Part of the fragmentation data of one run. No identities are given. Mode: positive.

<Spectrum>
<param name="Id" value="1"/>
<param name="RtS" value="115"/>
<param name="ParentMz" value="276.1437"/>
<mz_values>93.079 97.058 116.032 144.068 145.036 155.127 159.090 162.039 163.024 163.095 164.037 188.014 192.986 194.067 206.102 213.027 215.138 230.143</mz_values>
<intensity_values>237 244 338 273 230 288 395 999 244 345 266 259 273 295 237 259 474 359</intensity_values>
</Spectrum>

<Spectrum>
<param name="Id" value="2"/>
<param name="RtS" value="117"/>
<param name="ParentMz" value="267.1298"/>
<mz_values>93.075 112.087 123.045 129.100 130.084 137.061 171.116 173.141 179.116 195.022 207.098 209.167 213.164 220.110 223.057 249.073 265.124 267.131</mz_values>
<intensity_values>81 67 53 79 63 60 53 63 70 58 70 74 58 67 63 60 53 999</intensity_values>
</Spectrum>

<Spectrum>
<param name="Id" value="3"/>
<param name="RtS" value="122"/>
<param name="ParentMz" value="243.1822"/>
<mz_values>85.069 86.100 99.081 102.091 103.087 123.114 128.108 131.996 150.062 180.981 182.082 183.100 185.177 186.173 200.128 226.143 227.184 243.184</mz_values>
<intensity_values>143 116 135 999 139 327 135 120 139 135 184 131 128 124 214 120 116 935</intensity_values>
</Spectrum>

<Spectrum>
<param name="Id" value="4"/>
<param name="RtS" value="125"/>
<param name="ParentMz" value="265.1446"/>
<mz_values>104.052 105.070 121.069 133.065 137.100 139.039 162.143 188.031 193.056 195.098 207.099 212.992 215.055 217.124 247.125 248.140 249.099 265.145</mz_values>
<intensity_values>284 301 267 370 233 233 267 276 241 233 310 276 344 284 353 293 258 999</intensity_values>
</Spectrum>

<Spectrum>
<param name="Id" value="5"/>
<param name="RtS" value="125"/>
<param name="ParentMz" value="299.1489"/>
<mz_values>90.061 95.012 116.060 133.084 155.083 165.069 169.046 179.127 200.100 211.941 221.172 247.138 258.995 269.130 281.150 283.178 297.105 297.180</mz_values>
<intensity_values>145 179 156 251 167 162 151 134 145 134 201 162 156 140 140 999 218 173</intensity_values>
</Spectrum>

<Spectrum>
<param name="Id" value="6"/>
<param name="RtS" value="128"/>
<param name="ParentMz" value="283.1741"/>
<mz_values>89.060 91.075 120.068 133.082 133.088 141.091 142.120 168.997 177.113 187.117 235.097 239.062 242.074 258.067 259.008 264.087 265.107 278.097</mz_values>
<intensity_values>999 508 475 639 737 541 557 475 999 492 508 508 492 524 524 508 573 508</intensity_values>
</Spectrum>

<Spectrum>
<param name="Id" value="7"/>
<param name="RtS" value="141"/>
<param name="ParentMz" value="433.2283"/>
<mz_values>160.075 203.066 231.169 232.160 251.123 256.133 264.113 280.140 284.126 302.134 302.231 303.134 306.146 318.182 372.234 375.159 380.228 433.228</mz_values>
<intensity_values>251 539 446 244 331 510 251 251 999 697 266 352 259 280 338 374 295 280</intensity_values>
</Spectrum>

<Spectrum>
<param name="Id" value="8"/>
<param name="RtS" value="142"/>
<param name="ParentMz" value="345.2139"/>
<mz_values>87.044 112.041 115.076 137.061 158.118 164.819 167.030 170.112 175.123 182.076 183.099 188.104 195.103 197.044 264.171 307.059 311.184 345.214</mz_values>
<intensity_values>291 231 261 306 268 276 365 239 246 261 231 276 231 231 306 246 253 999</intensity_values>
</Spectrum>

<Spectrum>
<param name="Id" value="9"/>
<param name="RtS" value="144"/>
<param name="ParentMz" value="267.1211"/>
<mz_values>84.054 86.097 101.027 109.066 122.099 134.992 136.073 141.096 146.100 151.074 161.107 181.089 193.083 205.126 210.093 231.146 249.100 267.121</mz_values>
<intensity_values>132 120 120 144 160 148 120 120 120 136 152 120 144 128 124 136 172 999</intensity_values>
</Spectrum>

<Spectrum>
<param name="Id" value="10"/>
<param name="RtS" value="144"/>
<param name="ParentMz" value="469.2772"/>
<mz_values>127.044 171.111 181.048 225.109 227.090 241.134 251.127 267.122 268.121 273.081 281.136 283.113 283.154 285.096 299.109 385.735 394.213 443.177</mz_values>
<intensity_values>173 150 201 260 155 237 999 201 201 169 210 192 306 173 164 178 164 192</intensity_values>
</Spectrum>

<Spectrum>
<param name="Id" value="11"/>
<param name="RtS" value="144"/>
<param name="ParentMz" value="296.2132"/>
<mz_values>89.062 98.094 109.049 116.075 153.068 165.113 172.133 176.125 191.121 203.057 208.117 217.048 219.100 224.063 228.076 238.136 261.137 296.216</mz_values>
<intensity_values>406 474 592 626 457 491 508 592 474 474 610 508 474 423 559 610 626 999</intensity_values>
</Spectrum>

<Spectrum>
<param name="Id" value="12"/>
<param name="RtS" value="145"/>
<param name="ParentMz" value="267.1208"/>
<mz_values>109.057 121.047 123.078 135.045 145.103 151.074 157.053 161.097 173.081 175.035 183.105 187.071 189.125 209.076 221.060 231.087 249.116 267.120</mz_values>
<intensity_values>455 573 514 573 573 440 382 367 382 529 396 529 690 440 382 426 470 999</intensity_values>
</Spectrum>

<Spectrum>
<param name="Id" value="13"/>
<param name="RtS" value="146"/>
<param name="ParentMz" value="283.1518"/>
<mz_values>86.095 125.097 167.166 167.986 171.067 208.060 223.093 225.113 240.127 249.144 253.119 261.067 263.069 265.138 267.161 273.151 277.052 283.153</mz_values>
<intensity_values>84 81 87 102 81 89 110 89 81 87 92 121 84 215 152 84 87 999</intensity_values>
</Spectrum>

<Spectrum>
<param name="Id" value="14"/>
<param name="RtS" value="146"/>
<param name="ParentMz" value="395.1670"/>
<mz_values>139.054 175.033 196.125 209.078 210.078 219.119 222.127 237.128 269.085 302.141 327.168 333.142 334.175 335.158 337.174 364.857 368.125 393.206</mz_values>
<intensity_values>183 111 117 999 149 142 107 149 123 117 117 183 149 142 139 111 142 588</intensity_values>
</Spectrum>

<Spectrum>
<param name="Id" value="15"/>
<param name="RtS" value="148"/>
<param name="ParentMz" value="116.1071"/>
<mz_values>97.966 100.023 116.107</mz_values>
<intensity_values>86 70 999</intensity_values>
</Spectrum>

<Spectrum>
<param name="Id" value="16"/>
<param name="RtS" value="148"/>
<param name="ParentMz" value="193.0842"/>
<mz_values>98.970 120.079 124.121 132.959 135.043 135.078 147.053 149.081 150.062 167.074 174.098 175.093 177.089 182.049 188.061 193.082</mz_values>
<intensity_values>138 214 172 234 214 96 152 200 338 179 227 220 165 234 186 999</intensity_values>
</Spectrum>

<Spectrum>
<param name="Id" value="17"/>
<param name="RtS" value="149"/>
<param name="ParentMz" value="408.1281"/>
<mz_values>106.031 109.053 124.039 124.065 136.076 137.022 138.066 237.104 276.078 278.156 321.102 329.120 349.151 349.183 366.125 369.129 390.195 408.128</mz_values>
<intensity_values>913 365 999 317 413 307 567 403 317 932 327 365 317 692 346 480 365 922</intensity_values>
</Spectrum>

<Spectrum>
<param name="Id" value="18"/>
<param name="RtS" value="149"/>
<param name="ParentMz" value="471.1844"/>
<mz_values>153.093 165.082 176.102 179.074 193.136 199.138 203.049 203.072 207.064 230.092 271.125 283.158 299.141 316.997 421.004 440.256 469.230 471.184</mz_values>
<intensity_values>146 186 146 146 164 142 151 169 138 142 142 222 146 160 164 142 142 999</intensity_values>
</Spectrum>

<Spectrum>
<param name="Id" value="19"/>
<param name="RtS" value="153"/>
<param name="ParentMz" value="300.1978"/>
<mz_values>95.085 99.045 102.092 108.049 123.117 145.050 145.072 159.065 193.134 202.105 216.124 229.045 229.130 238.165 257.092 281.122 298.172 300.199</mz_values>
<intensity_values>398 286 797 280 726 321 272 426 468 999 643 251 265 265 265 265 238 866</intensity_values>
</Spectrum>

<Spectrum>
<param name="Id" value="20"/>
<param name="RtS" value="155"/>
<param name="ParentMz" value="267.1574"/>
<mz_values>85.065 86.095 116.073 123.116 127.080 130.065 159.116 173.095 181.049 188.072 209.115 231.141 232.099 233.120 249.121 250.156 251.124 267.155</mz_values>
<intensity_values>142 120 117 117 89 99 106 99 85 96 103 96 81 103 85 138 110 999</intensity_values>
</Spectrum>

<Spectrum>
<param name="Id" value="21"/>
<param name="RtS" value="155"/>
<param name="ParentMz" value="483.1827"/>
<mz_values>97.032 175.059 193.058 204.122 221.078 223.042 225.105 250.078 251.121 265.133 267.117 279.123 281.137 282.124 283.150 367.105 481.179 483.186</mz_values>
<intensity_values>77 58 64 138 71 67 84 75 65 59 68 65 90 94 106 61 113 999</intensity_values>
</Spectrum>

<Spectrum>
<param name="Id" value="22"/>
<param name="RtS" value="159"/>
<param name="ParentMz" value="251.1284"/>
<mz_values>99.037 112.085 117.092 129.095 140.076 141.089 158.088 175.101 176.101 177.908 182.082 191.104 213.047 214.042 214.114 222.079 235.012 251.126</mz_values>
<intensity_values>83 93 90 130 110 90 113 123 103 90 127 97 130 170 120 163 107 999</intensity_values>
</Spectrum>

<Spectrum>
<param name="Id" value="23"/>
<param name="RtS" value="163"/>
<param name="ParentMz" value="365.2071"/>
<mz_values>102.057 139.032 143.107 148.105 161.117 165.054 167.072 171.150 182.079 184.057 199.146 208.080 242.102 245.088 258.130 304.158 322.158 365.209</mz_values>
<intensity_values>133 147 161 161 156 166 204 142 156 151 379 137 137 147 185 137 170 999</intensity_values>
</Spectrum>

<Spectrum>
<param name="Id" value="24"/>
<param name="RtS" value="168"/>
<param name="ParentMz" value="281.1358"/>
<mz_values>107.062 107.088 117.067 121.074 125.094 133.098 137.057 146.062 175.146 183.072 189.100 195.139 203.109 237.056 247.132 263.141 265.144 281.136</mz_values>
<intensity_values>140 115 127 156 152 140 123 127 140 123 144 152 206 127 132 189 218 999</intensity_values>
</Spectrum>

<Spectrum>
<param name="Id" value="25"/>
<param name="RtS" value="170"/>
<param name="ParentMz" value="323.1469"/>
<mz_values>97.065 117.056 139.049 165.054 173.067 175.077 181.049 182.127 197.125 201.045 219.098 224.054 228.124 249.058 275.139 305.141 321.126 323.145</mz_values>
<intensity_values>130 116 119 112 130 123 127 112 112 116 159 112 141 112 148 402 145 999</intensity_values>
</Spectrum>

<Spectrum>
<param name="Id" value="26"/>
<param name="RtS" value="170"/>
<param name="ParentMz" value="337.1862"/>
<mz_values>93.072 136.054 139.049 139.110 156.139 157.137 177.065 182.057 189.083 199.142 212.147 249.108 277.156 301.134 304.185 307.157 320.151 337.187</mz_values>
<intensity_values>113 145 230 198 124 227 177 117 117 184 110 113 149 128 156 120 120 999</intensity_values>
</Spectrum>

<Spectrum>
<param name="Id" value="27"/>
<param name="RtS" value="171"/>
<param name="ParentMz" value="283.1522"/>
<mz_values>85.027 95.055 119.103 123.041 139.053 165.100 167.072 194.109 205.124 222.073 225.106 247.130 247.161 265.119 265.143 267.167 267.287 283.150</mz_values>
<intensity_values>213 233 226 473 293 213 213 220 226 346 280 306 220 400 466 366 213 999</intensity_values>
</Spectrum>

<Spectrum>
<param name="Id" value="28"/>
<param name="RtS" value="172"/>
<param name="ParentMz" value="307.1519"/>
<mz_values>99.043 109.062 164.063 190.131 194.089 195.020 200.968 204.143 217.124 222.142 226.119 262.229 266.172 273.183 289.187 291.174 298.080 307.152</mz_values>
<intensity_values>215 131 106 128 125 109 119 128 100 100 112 109 97 100 97 112 100 999</intensity_values>
</Spectrum>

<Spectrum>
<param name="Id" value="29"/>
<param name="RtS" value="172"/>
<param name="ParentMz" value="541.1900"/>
<mz_values>181.048 182.049 199.059 209.069 221.116 225.127 265.105 281.141 283.082 283.151 289.104 305.129 311.157 323.146 325.090 331.156 343.102 423.139</mz_values>
<intensity_values>999 70 74 50 61 49 57 60 53 443 84 95 88 50 73 80 160 54</intensity_values>
</Spectrum>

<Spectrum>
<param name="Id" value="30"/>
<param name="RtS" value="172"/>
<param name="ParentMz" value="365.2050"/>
<mz_values>150.098 163.072 167.070 167.153 171.059 173.136 193.163 201.056 218.129 236.140 250.156 270.144 279.177 301.100 312.228 349.194 363.137 365.202</mz_values>
<intensity_values>130 182 154 146 126 182 134 138 225 999 134 146 134 138 154 158 186 324</intensity_values>
</Spectrum>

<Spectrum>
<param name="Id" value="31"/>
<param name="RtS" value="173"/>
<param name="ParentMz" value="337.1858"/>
<mz_values>86.121 95.061 123.109 156.141 165.067 181.132 199.148 205.097 219.095 237.082 248.075 270.199 297.087 306.096 317.202 318.086 335.142 337.182</mz_values>
<intensity_values>316 308 300 283 358 283 316 400 266 308 275 275 266 275 308 266 275 999</intensity_values>
</Spectrum>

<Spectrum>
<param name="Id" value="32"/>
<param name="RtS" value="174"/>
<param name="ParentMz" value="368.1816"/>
<mz_values>125.070 137.101 167.112 181.063 189.100 191.139 209.150 219.095 225.078 236.139 236.743 311.110 335.151 349.191 351.071 352.216 366.209 368.180</mz_values>
<intensity_values>364 411 467 364 495 467 532 336 336 953 327 999 345 532 448 392 728 513</intensity_values>
</Spectrum>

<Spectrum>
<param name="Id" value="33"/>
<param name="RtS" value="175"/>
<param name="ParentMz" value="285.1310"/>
<mz_values>113.047 121.067 123.080 151.035 162.102 165.095 167.110 181.121 183.107 215.078 221.116 237.145 244.154 255.055 259.043 264.106 267.159 285.132</mz_values>
<intensity_values>76 81 81 74 83 102 76 74 83 72 88 74 72 79 74 90 151 999</intensity_values>
</Spectrum>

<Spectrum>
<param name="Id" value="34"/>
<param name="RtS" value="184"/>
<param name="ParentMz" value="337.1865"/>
<mz_values>109.024 110.066 139.051 139.111 156.138 163.054 165.093 181.134 199.148 202.091 209.055 266.998 277.144 303.181 309.164 319.178 335.161 337.187</mz_values>
<intensity_values>95 107 158 235 241 104 122 98 247 113 98 92 110 95 104 140 95 999</intensity_values>
</Spectrum>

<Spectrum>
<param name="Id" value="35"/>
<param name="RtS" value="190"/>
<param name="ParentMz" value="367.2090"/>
<mz_values>109.064 114.089 139.046 167.113 192.097 195.101 208.089 212.136 238.078 243.178 247.101 295.142 309.192 349.178 349.202 351.135 365.190 367.208</mz_values>
<intensity_values>137 159 141 141 133 221 159 141 146 155 155 137 141 186 203 146 420 999</intensity_values>
</Spectrum>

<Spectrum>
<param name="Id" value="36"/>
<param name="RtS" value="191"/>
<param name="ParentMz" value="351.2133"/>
<mz_values>91.044 100.047 113.057 125.068 159.112 161.085 167.094 178.068 187.068 198.849 236.112 236.145 257.035 269.153 299.144 333.237 349.164 349.190</mz_values>
<intensity_values>552 492 537 522 477 761 552 537 552 492 492 477 477 477 537 627 999 745</intensity_values>
</Spectrum>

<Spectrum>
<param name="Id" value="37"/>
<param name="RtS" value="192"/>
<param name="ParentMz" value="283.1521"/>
<mz_values>97.065 99.055 109.066 133.097 147.128 150.106 169.088 179.082 181.054 193.064 238.170 243.060 246.165 262.110 265.101 265.145 265.190 283.150</mz_values>
<intensity_values>135 168 163 120 120 173 125 259 139 125 154 125 130 183 120 250 154 999</intensity_values>
</Spectrum>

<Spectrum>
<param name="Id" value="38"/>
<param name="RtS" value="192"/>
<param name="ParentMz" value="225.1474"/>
<mz_values>97.065 105.070 121.041 121.102 126.876 138.106 139.076 150.089 154.083 159.969 179.060 179.159 191.145 206.082 207.064 207.137 209.141 225.146</mz_values>
<intensity_values>203 229 220 356 305 262 271 279 229 229 254 330 245 229 271 372 288 999</intensity_values>
</Spectrum>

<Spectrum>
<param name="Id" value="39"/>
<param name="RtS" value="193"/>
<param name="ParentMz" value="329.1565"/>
<mz_values>94.079 127.060 151.037 159.099 172.107 179.114 211.076 230.113 232.136 251.130 255.103 259.171 265.185 275.198 295.134 295.189 314.202 329.154</mz_values>
<intensity_values>92 97 113 86 92 108 102 94 89 100 86 89 86 127 110 164 105 999</intensity_values>
</Spectrum>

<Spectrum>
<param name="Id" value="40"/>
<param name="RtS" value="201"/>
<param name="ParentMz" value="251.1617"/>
<mz_values>85.062 109.068 118.092 122.101 137.066 137.122 145.084 157.106 162.945 181.038 197.044 209.159 217.128 231.105 234.143 235.171 243.104 251.162</mz_values>
<intensity_values>76 83 73 68 83 94 73 78 59 71 54 47 59 76 68 66 57 999</intensity_values>
</Spectrum>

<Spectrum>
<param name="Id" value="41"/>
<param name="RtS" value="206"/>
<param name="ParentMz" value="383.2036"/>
<mz_values>89.064 95.096 157.096 213.190 229.148 250.159 252.179 255.065 259.106 267.174 269.143 289.188 297.146 310.117 368.128 381.160 381.226 383.208</mz_values>
<intensity_values>157 167 162 177 157 207 157 162 172 162 192 172 167 157 177 162 315 999</intensity_values>
</Spectrum>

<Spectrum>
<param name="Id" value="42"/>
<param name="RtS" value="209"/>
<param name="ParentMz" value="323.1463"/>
<mz_values>122.095 183.099 184.103 202.108 219.107 219.137 223.096 225.081 231.039 233.157 242.124 243.129 263.130 271.029 296.152 307.193 321.163 323.147</mz_values>
<intensity_values>136 181 149 145 172 140 140 185 145 136 176 158 172 154 163 199 511 999</intensity_values>
</Spectrum>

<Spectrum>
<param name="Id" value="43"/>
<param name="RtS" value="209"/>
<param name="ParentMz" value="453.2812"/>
<mz_values>101.059 139.102 145.050 183.110 219.105 264.104 335.145 373.171 385.669 433.240 434.216 435.267 436.213 437.269 451.146 451.237 451.262 453.282</mz_values>
<intensity_values>88 86 80 82 80 82 84 140 78 101 80 86 99 82 112 216 293 999</intensity_values>
</Spectrum>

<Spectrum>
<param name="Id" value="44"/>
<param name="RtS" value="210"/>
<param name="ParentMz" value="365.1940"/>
<mz_values>107.082 108.086 111.078 120.079 172.955 175.115 195.084 217.139 221.119 229.085 245.117 251.121 263.131 268.977 349.207 363.180 363.217 365.195</mz_values>
<intensity_values>128 128 159 128 159 148 132 163 198 128 152 225 128 128 214 175 179 999</intensity_values>
</Spectrum>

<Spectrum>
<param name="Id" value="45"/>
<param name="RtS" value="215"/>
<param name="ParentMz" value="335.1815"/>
<mz_values>90.948 93.074 97.060 119.084 150.094 164.040 176.155 207.099 213.100 220.072 221.208 249.093 256.183 258.134 270.076 299.213 319.190 335.184</mz_values>
<intensity_values>225 290 195 177 242 177 201 189 177 195 189 177 272 225 201 201 284 999</intensity_values>
</Spectrum>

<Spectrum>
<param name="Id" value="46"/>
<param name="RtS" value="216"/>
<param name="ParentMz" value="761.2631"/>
<mz_values>181.050 182.054 199.062 199.118 205.089 207.069 211.125 217.088 283.167 307.172 325.110 341.136 343.102 344.103 393.218 401.166 402.165 758.330</mz_values>
<intensity_values>999 109 344 83 122 83 86 118 173 90 94 86 208 92 120 120 133 88</intensity_values>
</Spectrum>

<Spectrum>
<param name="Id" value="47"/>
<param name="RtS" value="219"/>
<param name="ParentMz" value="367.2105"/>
<mz_values>123.046 154.058 165.087 167.107 167.131 173.105 186.978 212.136 251.125 297.164 306.261 317.128 322.195 323.234 342.660 349.202 365.191 367.210</mz_values>
<intensity_values>289 307 482 342 298 342 289 289 350 298 368 289 333 307 298 526 491 999</intensity_values>
</Spectrum>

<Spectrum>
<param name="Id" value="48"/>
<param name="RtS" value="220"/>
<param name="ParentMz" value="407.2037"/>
<mz_values>123.123 136.117 137.057 151.074 151.113 167.071 177.081 203.095 206.083 207.105 235.095 251.126 293.138 391.188 396.193 405.184 405.221 407.207</mz_values>
<intensity_values>92 87 157 106 87 120 92 92 87 87 92 697 389 137 98 277 95 999</intensity_values>
</Spectrum>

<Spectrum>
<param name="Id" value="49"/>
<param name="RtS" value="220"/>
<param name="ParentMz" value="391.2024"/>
<mz_values>153.090 203.092 217.143 227.128 245.141 267.125 273.095 301.145 347.224 354.224 359.204 371.150 371.184 372.156 373.193 374.202 389.201 389.249</mz_values>
<intensity_values>471 696 426 786 561 415 438 426 516 572 449 449 483 483 954 460 662 999</intensity_values>
</Spectrum>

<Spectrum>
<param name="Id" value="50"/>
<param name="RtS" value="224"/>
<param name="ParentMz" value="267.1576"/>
<mz_values>99.049 105.068 135.071 165.100 167.107 178.052 183.103 189.127 191.103 194.111 206.097 215.145 221.092 227.123 249.117 249.149 251.165 267.156</mz_values>
<intensity_values>155 144 155 155 180 150 347 209 155 168 203 174 161 150 407 449 180 999</intensity_values>
</Spectrum>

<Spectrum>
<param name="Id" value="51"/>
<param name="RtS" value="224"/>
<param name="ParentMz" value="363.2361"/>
<mz_values>113.059 121.091 123.082 135.119 155.053 181.038 189.083 200.083 208.129 210.098 217.138 249.102 263.110 277.174 309.203 327.671 345.230 349.216</mz_values>
<intensity_values>653 653 835 672 713 815 672 835 693 713 999 856 734 672 795 815 999 734</intensity_values>
</Spectrum>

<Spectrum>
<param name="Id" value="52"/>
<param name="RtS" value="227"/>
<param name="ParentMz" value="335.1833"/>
<mz_values>94.066 106.071 109.030 109.101 125.094 137.055 173.120 176.071 181.092 202.111 230.186 237.013 249.146 253.179 285.108 333.084 333.138 335.182</mz_values>
<intensity_values>219 183 201 171 195 201 195 165 225 171 171 201 165 183 171 189 219 999</intensity_values>
</Spectrum>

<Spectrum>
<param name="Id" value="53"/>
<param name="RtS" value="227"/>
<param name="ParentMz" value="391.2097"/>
<mz_values>141.082 147.116 174.962 184.041 189.119 192.091 204.123 236.982 251.124 279.154 307.203 309.080 311.226 323.232 373.274 375.224 389.259 391.210</mz_values>
<intensity_values>160 155 155 175 190 165 170 180 201 170 160 160 175 175 180 165 201 999</intensity_values>
</Spectrum>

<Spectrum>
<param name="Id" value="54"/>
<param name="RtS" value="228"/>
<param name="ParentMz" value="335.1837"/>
<mz_values>106.038 110.075 161.140 165.130 167.074 191.085 199.076 216.181 219.143 222.118 249.143 263.142 302.207 316.125 319.180 321.165 326.715 335.184</mz_values>
<intensity_values>98 113 145 120 105 98 109 131 105 94 102 109 98 164 98 145 145 999</intensity_values>
</Spectrum>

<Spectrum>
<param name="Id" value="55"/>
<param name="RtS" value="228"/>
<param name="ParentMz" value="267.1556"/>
<mz_values>95.092 107.089 121.065 121.102 125.023 175.116 185.118 189.158 193.164 199.099 203.137 213.128 231.139 247.082 248.223 249.149 257.105 267.153</mz_values>
<intensity_values>226 274 218 282 242 193 306 201 250 290 338 226 226 322 218 435 234 999</intensity_values>
</Spectrum>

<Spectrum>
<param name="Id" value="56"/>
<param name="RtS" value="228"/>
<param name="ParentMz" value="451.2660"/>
<mz_values>99.042 125.052 145.087 151.074 247.131 251.126 265.101 279.158 319.199 413.222 431.234 433.248 435.278 444.189 448.198 449.237 449.301 451.265</mz_values>
<intensity_values>102 104 110 107 113 104 127 107 116 102 121 107 104 104 107 164 133 999</intensity_values>
</Spectrum>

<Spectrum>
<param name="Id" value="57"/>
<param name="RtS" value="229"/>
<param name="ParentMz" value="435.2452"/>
<mz_values>139.051 168.074 176.104 184.100 208.144 209.083 213.112 243.124 243.156 289.168 391.211 397.235 397.273 399.207 415.234 417.240 428.750 433.226</mz_values>
<intensity_values>840 680 463 507 492 507 999 869 536 492 753 550 521 608 492 666 536 709</intensity_values>
</Spectrum>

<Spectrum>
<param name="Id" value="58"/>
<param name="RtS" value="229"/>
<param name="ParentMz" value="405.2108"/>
<mz_values>157.087 175.097 183.094 213.110 223.096 230.137 231.123 232.130 234.121 244.157 261.112 263.092 344.195 369.199 387.206 388.210 403.172 403.212</mz_values>
<intensity_values>357 357 150 934 158 166 999 154 183 146 195 150 158 215 300 191 146 203</intensity_values>
</Spectrum>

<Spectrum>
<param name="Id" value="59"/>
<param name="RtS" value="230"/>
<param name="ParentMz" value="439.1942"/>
<mz_values>93.047 108.090 123.041 123.087 139.036 145.105 161.138 165.110 167.120 177.134 206.103 277.174 289.103 324.185 375.135 437.255 437.288 439.195</mz_values>
<intensity_values>227 250 235 235 242 265 257 257 348 280 265 250 235 303 272 636 590 999</intensity_values>
</Spectrum>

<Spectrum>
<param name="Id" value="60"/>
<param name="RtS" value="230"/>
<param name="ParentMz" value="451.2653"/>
<mz_values>99.081 123.080 125.072 132.067 137.064 156.079 189.095 191.105 213.114 237.132 253.170 267.085 269.163 270.082 335.183 431.238 449.246 451.263</mz_values>
<intensity_values>172 217 172 167 261 187 231 246 187 167 192 177 177 172 236 295 900 999</intensity_values>
</Spectrum>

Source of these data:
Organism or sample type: Homo sapiens
Acquired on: maXis
Method: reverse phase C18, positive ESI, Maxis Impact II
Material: skin swab, chest
Clinical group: healthy
Time: Week 8
Study: Lululemon clothes study
